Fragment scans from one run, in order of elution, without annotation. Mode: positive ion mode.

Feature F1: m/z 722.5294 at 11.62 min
409.2704 100
467.3127 96
438.2927 93
496.3336 92
447.2964 76
679.4615 74
621.4203 71
525.3548 69
505.3362 68
380.2497 68
563.3791 64
117.0963 59
389.2544 59
720.8267 56
175.1375 53
438.7928 49
554.3749 46
467.8141 44
496.8357 43
351.2297 42
409.7707 37
99.0859 36
186.1288 36
233.1792 34
525.8546 33
583.3980 32
680.4648 29
313.2010 28
371.2434 27
331.2123 26
554.8799 24
583.8975 24
157.1270 24
612.4180 24
622.4272 21

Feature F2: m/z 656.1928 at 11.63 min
656.1945 100
652.9407 11
652.6927 9
417.2691 7
511.3341 6
653.1911 5
554.3721 5
410.2616 5
468.3044 5
490.3159 5
175.1374 5
526.3459 4
438.2932 4
177.1185 4
540.8657 4
519.3403 4
361.2199 4
99.0863 4
547.3633 4
569.3723 4
540.3644 4
496.3319 4
405.2481 4
445.2832 4
446.2912 4
591.4012 4
439.2829 4
653.4416 4
447.2853 3
226.9564 3
117.0981 3
642.4307 3
403.2541 3
432.2830 3
477.3065 3

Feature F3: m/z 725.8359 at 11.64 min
725.8353 100
438.2918 9
467.3127 9
409.2706 8
496.3331 8
447.2964 7
621.4225 6
679.4625 6
505.3362 6
389.2533 6
117.0958 6
563.3792 5
525.3535 5
467.8151 5
380.2488 5
554.3742 4
175.1375 4
496.8350 3
438.7921 3
186.1286 3
525.8548 3
583.3952 3
99.0862 3
409.7706 3
680.4703 3
554.8762 3
351.2293 3
706.1563 2
157.1274 2
313.2023 2
612.4159 2
233.1788 2
706.4867 2
468.3151 2
371.2440 2
380.7526 2

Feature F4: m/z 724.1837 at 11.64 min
467.3124 100
438.2925 94
447.2961 91
496.3342 91
505.3385 83
563.3787 82
621.4217 80
679.4633 76
389.2548 76
525.3536 71
117.0962 71
409.2708 71
380.2492 63
175.1373 55
554.3763 54
438.7941 51
467.8152 48
496.8354 48
409.7717 41
186.1300 40
525.8533 39
721.1638 38
680.4658 36
583.3929 30
554.8785 28
233.1781 28
351.2293 27
706.4907 27
157.1272 27
313.2020 26
720.8301 25
371.2462 25
564.3843 23
87.0496 22
99.0866 22
622.4238 22

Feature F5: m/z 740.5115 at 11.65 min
740.5114 100
467.3141 5
409.2714 5
489.3257 5
737.5020 5
460.3037 4
431.2834 4
117.0965 4
438.2921 4
723.4884 4
518.3486 4
496.3328 3
447.2964 3
679.4610 3
433.2818 3
402.2629 3
665.4443 3
389.2549 3
505.3379 3
607.4049 3
547.3637 3
380.2487 3
621.4194 3
489.8260 3
491.3202 2
186.1298 2
563.3773 2
467.8157 2
175.1380 2
438.7928 2
549.3611 2
373.2413 2
576.3874 2
431.7873 2
460.8043 2
525.3574 2

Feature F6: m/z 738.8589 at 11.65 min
496.3335 100
175.1375 96
438.2915 92
431.2826 89
679.4639 87
621.4206 85
489.3251 84
723.4929 82
402.2641 81
467.3144 80
117.0963 75
460.3055 75
447.2942 72
505.3350 71
433.2786 70
736.9979 69
518.3442 67
491.3191 67
389.2539 67
525.3536 66
665.4474 62
736.7386 62
563.3765 59
607.4047 59
547.3656 59
375.2373 58
736.4910 56
409.2706 56
380.2496 56
373.2403 53
438.7902 52
467.8143 49
549.3660 48
554.3765 48
576.3860 45
351.2278 45

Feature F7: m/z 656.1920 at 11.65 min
656.1926 100
475.3093 5
482.3190 5
424.2776 4
453.2886 4
598.4074 4
555.3651 4
569.3794 4
496.3374 4
395.2520 4
489.3289 4
652.6852 4
117.0960 4
133.0921 3
447.2896 3
497.3305 3
540.3682 3
591.3894 3
504.3353 3
548.3553 3
641.4421 3
540.8647 3
612.4062 3
653.4350 3
446.2881 3
605.3965 3
511.3391 3
651.4227 3
490.3145 3
477.2950 3
593.3946 3
554.3547 3
563.3802 3

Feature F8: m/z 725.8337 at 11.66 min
725.8336 100
438.2897 8
467.3113 8
496.3325 7
447.2934 7
409.2694 7
679.4622 6
505.3366 6
525.3537 6
621.4195 5
563.3773 5
389.2525 5
380.2499 4
438.7913 4
117.0959 4
554.3728 4
467.8128 4
496.8331 3
175.1372 3
409.7706 3
680.4654 3
554.8745 3
525.8540 3
351.2285 3
583.3973 3
313.2011 3
186.1281 3
371.2428 2
157.1089 2
157.1256 2
331.2117 2
583.8956 2
380.7479 2
622.4225 2
612.4150 2
233.1789 2

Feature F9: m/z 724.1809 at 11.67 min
467.3115 100
679.4600 96
438.2899 95
447.2947 94
409.2686 82
505.3354 81
621.4183 80
563.3774 79
496.3315 76
525.3520 73
389.2541 70
380.2494 61
175.1373 61
117.0961 58
467.8127 56
554.3749 56
525.8560 45
438.7904 45
409.7717 40
496.8345 40
233.1786 37
680.4604 37
186.1291 36
583.3940 35
380.7501 32
313.2013 29
554.8746 28
622.4230 27
157.1272 25
157.1075 24
564.3817 24
115.0801 22
331.2154 22
371.2446 22
351.2284 21
429.2834 20

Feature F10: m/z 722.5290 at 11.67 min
467.3095 100
438.2907 97
409.2693 97
496.3323 95
447.2943 90
679.4620 82
621.4176 77
380.2480 76
505.3365 72
563.3787 66
389.2539 63
525.3535 63
554.3743 62
117.0958 62
467.8138 60
438.7932 51
175.1369 48
525.8552 46
496.8333 40
371.2432 31
583.3939 31
186.1279 30
313.2018 30
233.1773 29
351.2277 29
554.8758 27
380.7511 27
157.1097 26
409.7694 25
331.2122 25
680.4643 24
612.4168 23
622.4235 22
157.1250 21
448.2941 19
583.8973 18

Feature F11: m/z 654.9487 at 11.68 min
652.6866 100
652.9396 88
438.2852 80
467.3126 78
652.4318 78
361.2224 62
540.3540 62
460.2978 57
410.2582 56
389.2521 53
175.1381 52
424.7788 51
651.4284 50
554.3687 50
453.3007 49
483.3148 49
525.3615 49
447.2940 49
226.9533 48
117.0952 47
547.3635 47
554.8751 47
446.2915 46
475.3080 46
511.8349 45
627.4166 45
653.4022 44
563.3768 43
374.2315 43
526.3448 43
489.3230 43
373.2432 43
454.2913 42

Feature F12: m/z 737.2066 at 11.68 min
438.2903 100
489.3231 100
431.2836 96
467.3126 89
496.3327 87
117.0958 84
447.2931 83
460.3055 82
409.2706 80
402.2601 79
175.1374 78
679.4589 76
665.4464 75
389.2519 73
621.4190 72
505.3349 72
525.3516 63
518.3464 62
380.2501 61
433.2798 58
373.2408 56
547.3652 56
431.7838 55
723.4874 53
438.7952 52
607.4036 50
605.4052 50
313.2017 49
576.3837 49
491.3204 48
549.3593 46
375.2377 45
467.8124 44
563.3776 43
351.2253 43
724.4862 42

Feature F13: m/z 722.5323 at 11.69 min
438.2910 100
496.3325 95
467.3115 88
679.4626 82
447.2950 81
409.2706 80
505.3367 68
380.2504 67
389.2542 66
621.4219 65
525.3547 63
563.3773 61
117.0963 54
554.3745 53
438.7926 44
467.8139 40
175.1379 39
496.8338 39
525.8542 38
583.3958 36
233.1785 32
409.7733 32
371.2433 30
554.8771 29
157.1262 28
351.2284 27
680.4644 26
186.1286 26
157.1083 26
313.2033 25
612.4150 23
99.0862 22
331.2141 22
380.7508 21
622.4260 20
564.3824 20

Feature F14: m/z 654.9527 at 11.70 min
467.3091 100
447.2935 92
395.2560 89
438.2956 89
117.0969 82
652.6877 82
627.4247 81
409.2762 77
482.3197 76
652.4323 74
547.3699 73
569.3778 72
525.3547 71
175.1375 69
511.3394 68
233.1823 67
518.3525 67
496.3359 66
554.3704 65
612.4141 65
424.2725 63
621.4166 62
512.3294 61
446.2881 61
651.4327 61
453.2971 59
482.8229 59
418.2620 58
519.3344 58
417.2713 58
381.2439 56
607.4025 56
540.3541 56

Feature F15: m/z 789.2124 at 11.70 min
789.2095 100
504.3284 5
740.5041 5
417.2650 5
99.0855 4
447.2938 4
740.1812 4
438.2945 4
175.1380 4
157.1265 4
467.3108 3
725.4978 3
496.3306 3
725.8416 3
562.3752 3
533.3513 3
621.4195 3
405.2497 3
505.3355 3
117.0966 3
233.1804 3
380.2544 3
389.2504 3
475.3150 3
563.3735 3
591.3904 3
620.4123 3
388.2498 3
554.3719 3
679.4613 3
737.5002 2
446.2828 2
446.7896 2
409.2704 2
496.8340 2
740.8484 2

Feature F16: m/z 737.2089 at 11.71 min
431.2825 100
402.2649 88
117.0964 86
489.3242 86
460.3052 83
438.2892 82
467.3116 81
409.2705 80
679.4594 79
380.2472 73
447.2954 71
496.3333 68
665.4516 62
547.3649 62
175.1377 62
505.3387 58
563.3786 58
389.2541 57
723.4878 56
518.3469 56
549.3589 54
433.2807 54
621.4194 53
525.3530 53
373.2409 49
491.3196 48
554.3759 48
226.9569 47
233.1793 46
186.1284 44
375.2372 43
467.8130 41
431.7859 41
489.8268 41
576.3893 41
735.4628 41

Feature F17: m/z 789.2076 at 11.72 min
789.2061 100
475.3081 5
740.5114 5
533.3509 4
438.2877 4
504.3264 4
388.2475 4
740.1699 4
725.8322 4
562.3679 4
117.0953 4
679.4557 4
447.2932 3
737.5062 3
753.4937 3
446.2878 3
496.3307 3
453.2936 3
505.3351 3
175.1365 3
467.3113 3
417.2686 3
740.8375 3
563.3788 3
157.1253 3
725.4921 3
395.2491 2
554.3802 2
621.4178 2
389.2538 2
409.2705 2
467.8113 2
525.3536 2
186.1288 2
591.3877 2
504.8344 2

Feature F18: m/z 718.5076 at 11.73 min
447.2930 100
496.3303 81
505.3372 79
467.3103 75
679.4583 74
563.3763 73
117.0959 73
409.2687 67
389.2520 66
438.2894 66
621.4178 61
525.3533 61
714.9827 53
380.2492 50
175.1370 49
233.1781 43
554.3761 40
186.1285 38
715.2261 36
157.1266 36
496.8331 35
467.8138 34
583.3928 34
99.0857 27
351.2279 27
525.8523 27
715.4807 25
438.7877 25
622.4195 25
371.2437 24
313.2006 24
331.2100 23
157.1077 23
409.7711 22
115.0802 22
612.4169 20

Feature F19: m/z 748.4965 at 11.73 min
725.8333 100
725.4995 90
726.1674 69
726.5010 39
726.8384 15
744.8381 13
745.1738 11
745.5111 11
727.1768 5
745.8503 4
746.1863 3
746.5076 3
726.0736 2
728.9970 2
117.0980 2
725.7192 2
438.2873 2
226.9568 2
736.7574 2
158.9682 2
748.4983 1
727.4861 1
496.3320 1
467.3167 1
714.7364 1
563.3661 1
115.0795 1
371.2422 1
703.4692 1
460.3081 1
725.3716 1
744.5027 1
728.4994 1
726.0174 1
157.1245 1
518.3389 1

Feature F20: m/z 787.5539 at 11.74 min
117.0957 100
409.2687 69
679.4591 67
388.2454 66
467.3102 66
175.1373 64
475.3067 63
447.2918 59
563.3757 56
740.5145 54
504.3304 52
496.3313 51
446.2902 51
505.3350 49
753.4966 49
533.3500 47
695.4528 46
115.0799 45
737.5006 45
389.2516 42
157.1268 42
725.8415 42
446.7870 41
417.2632 41
785.5187 41
438.2957 40
186.1261 40
784.5358 40
621.4141 39
133.0920 39
99.0860 39
562.3690 38
215.1494 38
525.3563 36
233.1765 36
620.4125 35

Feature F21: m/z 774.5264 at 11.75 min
774.5292 100
725.4928 10
725.8304 10
726.1646 8
482.3143 5
117.0952 4
447.2916 4
737.4955 4
726.5009 4
438.2897 4
175.1361 4
453.2920 4
424.2711 4
679.4565 3
540.3568 3
525.3541 3
598.3983 3
511.3326 3
540.8537 3
496.3276 3
467.3089 3
409.2675 3
395.2513 3
767.5094 3
505.3343 3
563.3750 3
380.2458 3
233.1760 3
621.4178 3
477.3061 3
389.2489 3
496.8304 2
511.8352 2
361.2224 2
569.3724 2
709.4672 2

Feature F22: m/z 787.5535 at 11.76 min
117.0947 100
740.1707 91
496.3290 88
175.1351 82
467.3120 77
446.2830 74
87.0496 73
504.3305 71
475.3060 69
621.4191 69
417.2645 66
157.1248 65
786.0119 65
505.3315 65
740.5043 64
447.2895 64
475.8057 63
533.3494 63
737.4969 63
562.3642 60
463.2859 59
453.2975 58
679.4617 57
405.2456 54
99.0867 54
525.3501 54
186.1300 52
695.4535 52
784.5276 51
785.5109 49
409.7713 49
226.9537 48
233.1747 48
438.7935 47
359.2232 46
409.2683 46

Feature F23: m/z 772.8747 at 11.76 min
725.8298 100
725.4971 81
453.2952 54
726.1629 37
467.3106 36
226.9534 36
438.2878 36
117.0948 35
395.2541 35
482.3135 35
424.2747 34
496.3290 34
447.2926 34
737.4973 33
767.5097 31
175.1365 31
679.4568 31
563.3761 30
409.2650 30
361.2213 29
477.3043 27
726.5038 27
540.3554 26
419.2622 26
505.3338 25
389.2509 24
770.1937 24
380.2483 24
525.3503 22
569.3770 22
769.5212 22
453.7930 22
511.8422 22
621.4184 22
186.1282 21
709.4648 21

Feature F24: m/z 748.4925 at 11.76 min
725.8303 100
725.4960 100
726.1661 73
726.5004 33
745.1749 21
744.8357 20
745.5132 19
726.8328 17
745.8462 7
746.1757 5
727.1695 4
746.5143 3
725.7156 2
703.7197 2
727.5102 2
226.9564 2
744.4984 2
714.7350 2
728.7366 2
728.4885 2
725.5791 2
726.2592 2
704.2236 2
725.9871 2
725.9184 1
115.0798 1
728.9973 1
729.2507 1
703.4724 1
725.6489 1
704.7304 1
724.8515 1
745.0781 1
438.7908 1
175.1426 1
725.1376 1

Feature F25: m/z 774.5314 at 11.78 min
774.5302 100
725.8334 11
726.1675 8
725.4944 7
511.3351 6
453.2949 5
438.2921 4
540.3586 4
482.3173 4
496.3325 4
409.2678 4
117.0966 4
424.2747 3
419.2608 3
389.2542 3
467.3116 3
175.1376 3
482.8139 3
679.4575 3
447.2951 3
157.1266 3
505.3340 3
737.5002 3
186.1286 3
621.4119 3
525.3560 3
511.8424 3
395.2548 3
453.8022 3
726.4968 2
496.8329 2
380.2440 2
366.2350 2
424.7765 2
525.8543 2
226.9520 2

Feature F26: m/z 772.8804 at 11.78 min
725.4981 100
725.8295 92
726.1671 72
226.9554 55
453.2941 54
424.2729 53
737.4991 51
482.3131 51
511.3336 50
505.3369 50
117.0948 48
389.2527 46
438.2910 45
409.2704 45
540.3552 45
233.1785 43
157.1261 42
175.1356 41
467.3108 38
99.0865 38
477.3067 37
447.2885 35
769.8550 35
769.5156 35
525.3448 33
679.4624 32
496.3274 32
453.7986 31
709.4718 31
563.3743 31
361.2223 30
186.1288 30
726.4998 29
535.3475 27
621.4241 27
767.5135 27

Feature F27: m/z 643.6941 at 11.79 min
640.9136 100
640.4097 69
525.3505 40
641.4204 37
482.3124 28
489.3253 27
438.2893 27
409.2684 27
483.3041 25
467.3111 25
512.3379 23
641.9184 23
117.0951 22
548.3596 21
453.3019 20
634.4221 20
563.3780 20
518.3550 20
396.2407 19
431.2767 19
496.3247 19
541.3528 19
389.2498 18
554.3697 17
157.1285 17
447.2972 17
540.3494 17
373.2412 16
599.3862 16
518.8505 16

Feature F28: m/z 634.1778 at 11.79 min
634.1775 100
226.9542 27
158.9681 13
631.4014 9
90.9821 4
583.3823 4
99.0865 4
518.3428 3
632.4124 3
389.2493 3
371.2398 3
87.0499 3
533.3491 3
409.2665 3
525.3576 3
424.2842 3
233.1811 3
482.3199 3
496.8256 3
395.2538 3
429.2869 3
417.2692 3
511.8431 3
175.1364 3
519.3452 3
511.3465 2
548.3702 2
157.1245 2
562.8682 2
569.3787 2
496.3307 2
606.4018 2

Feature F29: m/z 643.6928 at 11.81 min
640.9143 100
640.4088 96
641.4182 62
496.3339 41
467.3048 38
438.2912 33
425.2672 30
641.9334 29
525.3605 28
380.2467 27
554.3724 26
612.4224 25
431.2798 25
583.3897 24
363.1946 23
489.3180 23
541.3480 22
533.3469 22
563.3768 22
496.8285 22
367.2206 22
576.3853 21
467.8188 21
402.2628 21
570.3682 20
157.1263 20
409.7699 20
526.3496 20
641.6747 19
607.4006 19
512.3325 19

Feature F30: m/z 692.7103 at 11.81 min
692.7153 100
689.4507 15
226.9527 11
689.2031 10
117.0955 10
689.7098 9
461.2880 7
689.9572 7
438.2910 7
511.3336 6
395.2579 6
89.0653 6
526.3392 6
409.2621 6
554.3691 6
577.3763 6
678.4627 6
446.2900 6
380.2505 5
175.1370 5
467.3110 5
453.2954 5
519.3257 5
410.2587 5
606.3909 5
525.8586 5
656.4347 5
690.4545 5
447.2910 5
656.1887 4
620.9185 4

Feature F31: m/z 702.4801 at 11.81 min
226.9563 100
699.4683 47
702.4814 45
158.9687 44
681.9595 39
699.9666 38
698.9476 37
700.4592 36
175.1381 34
117.0959 32
409.2653 31
380.2472 28
682.4647 26
403.2509 25
497.3282 25
700.2162 24
681.4457 24
554.3674 24
679.4525 23
700.9625 23
682.2023 23
583.3989 22
490.3104 22
467.8101 21
606.3953 21
157.1267 21
233.1759 21
186.1275 20

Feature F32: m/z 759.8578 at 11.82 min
759.8561 100
740.5074 7
438.2914 6
740.1763 6
431.2814 6
489.3269 5
447.2961 5
402.2639 4
496.3318 4
518.3390 4
117.0968 4
467.3065 4
157.1269 3
460.3035 3
756.4993 3
740.8398 3
605.4045 3
389.2527 3
563.3760 3
496.8322 3
373.2389 3
547.3679 3
226.9552 3
756.9932 3
737.4982 3
505.3340 3
433.2824 3
554.3774 3
525.3486 3
409.2711 3
665.4440 2
438.7926 2
621.4188 2
547.8629 2
679.4660 2
741.1830 2

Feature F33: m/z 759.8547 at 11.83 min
759.8550 100
438.2865 6
740.5068 6
518.3419 6
740.1705 6
117.0955 5
489.3210 5
525.3552 5
467.3134 5
547.3649 5
737.5062 5
460.3011 5
409.2666 4
496.3300 4
740.8346 4
447.2913 4
402.2574 4
467.8094 4
563.3795 4
505.3375 4
756.4919 3
756.9892 3
431.2803 3
373.2375 3
433.2805 3
554.3718 3
460.8064 3
612.4125 3
679.4504 3
607.4054 3
621.4163 3
525.8538 3
438.7903 3
175.1382 3
233.1792 3
375.2378 2

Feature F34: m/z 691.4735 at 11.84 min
689.4504 100
689.2080 85
505.3318 56
439.2793 55
226.9548 53
688.9627 52
117.0948 52
467.3018 50
554.3716 50
679.4575 50
475.3078 50
409.2654 43
525.3434 40
99.0842 39
497.3235 39
496.3321 39
671.4400 38
438.7887 38
233.1776 36
438.2856 35
157.1244 35
511.3307 35
526.3423 34
216.9244 34
525.8457 33
688.4642 32
533.8536 32
133.0896 31
599.3843 31
583.3898 31

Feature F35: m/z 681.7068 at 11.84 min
681.7067 100
678.2013 22
678.4531 19
678.7014 12
678.9549 8
679.4534 8
667.1949 8
526.3494 7
475.3070 7
117.0965 6
679.4190 6
533.3492 6
417.2615 6
226.9532 6
584.3804 6
577.3803 5
439.2837 5
446.2862 5
482.3109 5
504.3306 4
548.3553 4
598.3959 4
359.2257 4
395.2455 4
666.9537 4
432.2727 4
613.4107 4
569.3806 4
403.2505 4
555.3719 4
391.2285 4

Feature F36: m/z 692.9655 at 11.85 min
692.9642 100
467.3102 10
691.4652 9
689.4464 8
388.2432 8
133.0914 8
226.9557 7
497.3141 7
679.4458 7
175.1350 7
681.4435 6
389.2463 6
117.0952 6
403.2522 6
591.3928 6
563.3632 5
446.2880 5
475.3061 5
504.3268 5
525.3506 5
554.3770 5
547.3596 5
533.3470 5
548.3478 5
438.2855 5
621.4025 5
526.3401 5
396.2425 5
158.9684 5
678.4551 5
496.3362 4
577.3622 4

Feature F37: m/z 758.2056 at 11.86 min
409.2690 100
723.4876 94
117.0955 93
175.1372 84
447.2927 82
737.4983 81
460.3016 80
438.2893 79
467.3089 76
433.2756 73
489.3222 72
518.3483 70
679.4591 65
547.3635 65
375.2354 62
431.2816 62
607.4000 60
380.2508 59
563.3760 58
621.4191 58
525.3489 58
549.3588 56
233.1763 55
389.2519 54
505.3370 53
402.7644 53
755.1818 52
460.8042 52
402.2602 50
496.3330 50
491.3228 48
756.4934 47
467.8107 47
754.8486 47
431.7866 47
373.2435 45

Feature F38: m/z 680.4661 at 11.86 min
678.4539 100
677.4077 83
677.9515 71
678.2045 62
678.7077 35
115.0817 21
667.4357 21
678.9471 20
117.0954 19
677.7031 17
99.0866 16
403.2459 15
490.3128 15
642.4214 15
483.3110 15
613.4130 15
562.3677 14
533.3464 14
175.1374 13
475.3065 13
676.9532 13
620.4074 13
463.2871 13
446.2883 13
417.2619 13
540.3484 13
555.8617 13
591.3912 13
612.4177 13
482.3200 12
144.0824 12
435.2627 12
598.3983 12

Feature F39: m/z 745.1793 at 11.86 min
745.1793 100
725.8310 43
725.4965 38
726.1655 28
726.5045 12
467.3088 11
438.2884 10
409.2686 9
496.3315 9
525.3519 8
737.4976 7
447.2890 7
621.4198 7
389.2516 7
438.7901 6
467.8106 6
563.3779 6
679.4647 6
117.0949 5
726.8296 5
505.3320 5
743.0070 5
496.8344 4
409.7675 4
175.1355 4
99.0852 4
554.3712 4
380.2474 4
741.5065 4
313.2013 4
554.8755 4
680.4604 4
743.2527 3
380.7485 3
351.2262 3
583.4004 3

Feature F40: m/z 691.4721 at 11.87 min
447.2830 100
226.9544 86
117.0953 82
689.2087 81
689.4483 77
583.3878 74
439.2818 73
467.3170 65
496.3276 61
409.2634 59
671.4472 57
504.3328 56
691.4639 56
438.2906 54
554.3740 53
555.3708 53
505.3166 52
453.2949 51
525.8550 50
525.3532 50
670.9529 49
446.2862 49
381.2455 49
598.3980 48
496.8280 48
424.2733 47
489.3159 45
641.4357 44
175.1383 44
133.0904 44
432.2703 43
548.3531 43

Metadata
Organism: Mus musculus
Mass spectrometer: impact
Study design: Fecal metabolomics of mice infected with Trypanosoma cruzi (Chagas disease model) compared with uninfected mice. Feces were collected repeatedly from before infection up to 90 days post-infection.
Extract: 50% methanol
Infection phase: post
Time: day 7 post-infection
Material: feces
Method: LC-MS C18 positive ESI, maXis Impact
Treatment: Trypanosoma cruzi infection (CL+Luc)
Latitude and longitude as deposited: 32.84 N, 117.26 W
Health: Chagas disease (infected)
